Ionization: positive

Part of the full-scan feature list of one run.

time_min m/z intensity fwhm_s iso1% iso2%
5.65 102.012 1.4e1 4 - -
5.66 130.965 5.2e1 9 - -
5.67 720.202 5.8e1 2 45 -
5.67 799.187 1.5e1 3 - -
5.69 654.181 1.9e1 4 - -
5.71 128.951 4.7e1 38 - -
5.71 437.149 2.3e1 2 - -
5.72 493.125 5.9e1 6 41 -
5.72 859.174 2.8e1 4 - -
5.73 186.956 3.7e1 10 - -
5.73 112.955 1.5e1 9 - -
5.74 774.270 1.7e1 4 - -
5.74 130.006 1.6e1 6 - -
5.74 100.506 1.3e1 12 - -
5.75 285.162 1.7e1 5 - -
5.75 145.930 1.6e1 6 - -
5.75 102.011 1.5e1 6 - -
5.76 143.960 1.2e1 5 - -
5.77 128.950 4.7e1 3 - -
5.77 158.005 2.5e1 6 - -
5.78 158.002 2.6e1 13 - -
5.78 213.151 3.0e1 4 - -
5.78 492.121 2.1e1 4 - -
5.78 110.016 1.6e1 13 - -
5.79 493.131 3.7e1 5 - -
5.79 182.977 1.2e1 4 - -
5.82 986.358 1.4e1 4 - -
5.83 580.140 4.8e1 5 - -
5.84 159.968 1.2e1 4 - -
5.85 468.229 2.4e1 4 - -
5.85 1125.133 1.5e1 6 - -
5.86 169.979 1.4e1 7 - -
5.87 111.018 5.2e1 34 - -
5.87 128.949 4.3e1 6 - -
5.88 227.024 3.2e1 4 - -
5.89 113.964 6.5e1 40 - -
5.89 1055.050 1.4e1 4 - -
5.89 130.005 1.2e1 5 - -
5.92 139.038 4.6e1 3 - -
5.92 237.956 4.4e1 3 - -
5.94 358.140 3.0e1 3 - -
5.94 121.027 2.6e1 4 - -
5.95 110.017 1.9e1 25 - -
5.95 1282.024 1.7e1 5 - -
5.97 745.194 2.9e1 5 - -
5.97 158.004 2.9e1 5 - -
5.97 717.203 2.6e1 4 - -
5.97 115.965 1.7e1 18 - -
5.97 100.508 1.2e1 5 - -
5.99 111.983 1.6e1 4 - -
5.99 169.979 1.2e1 4 - -
6.00 1498.445 2.0e1 3 - -
6.04 102.013 1.7e1 3 - -
6.06 169.974 1.4e1 8 - -
6.06 130.966 5.3e1 24 - -
6.06 775.200 4.2e1 4 32 -
6.06 470.111 2.1e1 5 - -
6.06 701.180 2.1e1 3 - -
6.07 631.151 5.5e1 5 - -
6.07 807.326 2.9e1 4 - -
6.08 171.991 1.4e1 6 - -
6.09 659.185 6.0e1 5 - -
6.10 112.015 2.7e1 22 - -
6.10 331.079 2.4e1 6 - -
6.10 711.175 1.2e1 6 - -
6.11 353.089 3.2e1 4 - -
6.11 630.132 1.7e1 4 - -
6.12 527.141 2.8e1 6 - -
6.13 671.196 2.8e1 5 - -
6.14 629.120 3.9e1 5 - -
6.15 111.979 2.3e1 8 - -
6.16 690.208 4.5e1 6 - -
6.16 169.980 1.5e1 5 - -
6.17 186.957 3.8e1 15 - -
6.18 128.952 5.4e1 24 - -
6.19 130.967 5.3e1 34 - -
6.22 130.003 1.8e1 4 - -
6.22 442.259 2.0e1 4 - -
6.24 823.327 4.8e1 5 - -
6.24 139.988 1.2e1 5 - -
6.25 115.967 1.6e1 4 - -
6.26 112.959 1.8e1 6 - -
6.27 824.321 2.6e1 5 - -
6.27 130.008 1.9e1 3 - -
6.27 643.159 2.7e1 4 - -
6.29 158.002 3.4e1 16 - -
6.29 287.053 2.7e1 4 - -
6.30 399.199 1.3e1 5 - -
6.31 689.198 5.0e1 6 - -
6.31 115.963 1.8e1 8 - -
6.31 112.954 1.2e1 6 - -
6.32 509.132 1.5e1 5 - -
6.33 171.989 1.7e1 4 - -
6.33 154.997 1.6e1 4 - -
6.33 209.158 1.2e1 4 - -
6.33 100.506 1.9e1 4 - -
6.33 110.015 1.8e1 4 - -
6.35 430.124 4.8e1 5 - -
6.35 179.140 3.0e1 4 - -
6.36 442.260 2.7e1 6 - -
6.36 478.145 2.4e1 5 - -
6.37 669.164 4.9e1 4 - -
6.37 613.155 2.6e1 4 - -
6.38 102.013 1.8e1 9 - -
6.38 154.992 1.6e1 3 - -
6.38 182.977 2.0e1 4 - -
6.38 447.225 2.0e1 5 - -
6.39 457.108 5.8e1 4 - -
6.39 186.955 4.1e1 11 - -
6.39 515.114 2.0e1 5 - -
6.39 458.105 1.5e1 5 - -
6.40 114.972 1.4e1 5 - -
6.41 141.957 4.3e1 6 - -
6.43 171.987 1.2e1 5 - -
6.44 547.279 2.6e1 4 - -
6.45 1048.247 1.4e1 4 - -
6.45 111.516 1.2e1 4 - -
6.46 115.962 1.9e1 3 - -
6.47 166.085 1.7e1 4 - -
6.48 128.952 5.8e1 17 - -
6.48 419.092 3.9e1 3 - -
6.52 169.976 1.5e1 11 - -
6.54 100.507 1.4e1 14 - -
6.55 186.956 3.9e1 7 - -
6.55 139.987 1.4e1 9 - -
6.56 158.002 3.6e1 20 - -
6.57 128.950 5.2e1 7 - -
6.63 159.962 1.4e1 6 - -
6.65 182.982 1.7e1 4 - -
6.65 156.974 1.3e1 9 - -
6.66 115.968 1.6e1 8 - -
6.67 102.011 1.4e1 5 - -
6.67 1137.083 1.3e1 3 - -
6.68 154.996 1.6e1 4 - -
6.68 171.990 1.2e1 5 - -
6.70 112.965 2.0e1 3 - -
6.71 186.956 3.9e1 6 - -
6.71 169.978 1.4e1 5 - -
6.71 141.959 5.1e1 34 - -
6.71 111.984 2.4e1 3 - -
6.74 110.018 2.1e1 21 - -
6.77 115.962 1.6e1 3 - -
6.81 285.170 2.6e1 7 - -
6.81 145.927 1.2e1 4 - -
6.82 186.958 4.4e1 9 - -
6.83 156.971 1.5e1 5 - -
6.83 169.975 1.3e1 4 - -
6.86 112.961 1.4e1 6 - -
6.90 130.966 6.4e1 13 - -
6.90 139.981 1.3e1 4 - -
6.93 182.975 1.6e1 5 - -
6.93 130.006 1.3e1 4 - -
6.94 184.975 1.2e1 6 - -
6.95 599.295 1.8e1 3 - -
6.96 1461.393 3.2e1 5 - -
6.96 100.509 1.5e1 20 - -
6.97 112.014 3.4e1 32 - -
6.99 110.015 2.2e1 26 - -
6.99 182.985 1.6e1 3 - -
7.01 154.995 1.8e1 4 - -
7.02 171.992 1.5e1 5 - -
7.05 100.505 1.6e1 4 - -
7.06 557.169 3.3e1 5 - -
7.06 102.091 1.2e1 4 - -
7.07 130.967 5.7e1 16 - -
7.07 128.952 5.3e1 18 - -
7.07 186.955 3.8e1 21 - -
7.08 497.140 3.8e1 5 49 -
7.08 110.019 1.7e1 9 - -
7.10 467.263 1.5e1 5 - -
7.11 135.116 2.3e1 3 - -
7.11 487.338 1.3e1 4 - -
7.12 239.173 1.3e1 5 - -
7.13 307.083 4.5e1 10 - -
7.13 714.363 4.0e1 4 - -
7.13 714.061 3.5e1 8 - -
7.13 112.017 2.9e1 8 - -
7.13 346.253 2.3e1 4 - -
7.13 130.007 1.2e1 3 - -
7.14 715.209 2.0e1 3 - -
7.14 154.994 1.4e1 9 - -
7.15 1042.276 1.8e1 3 - -
7.15 692.363 1.5e1 3 - -
7.15 267.064 3.4e1 6 - -
7.16 121.092 1.3e1 5 - -
7.17 387.144 3.4e1 5 - -
7.17 382.151 1.8e1 5 - -
7.18 115.964 1.7e1 6 - -
7.19 159.118 3.6e1 7 - -
7.20 374.291 5.5e1 4 - -
7.20 467.268 1.8e1 5 - -
7.21 681.411 6.6e1 4 - -
7.21 257.190 6.2e1 8 - -
7.21 360.274 5.1e1 8 - -
7.21 505.349 3.7e1 6 - -
7.21 311.218 3.5e1 8 23 -
7.21 133.100 2.9e1 4 - -
7.21 135.116 2.6e1 3 - -
7.21 110.020 1.7e1 5 - -
7.22 213.148 5.1e1 5 - -
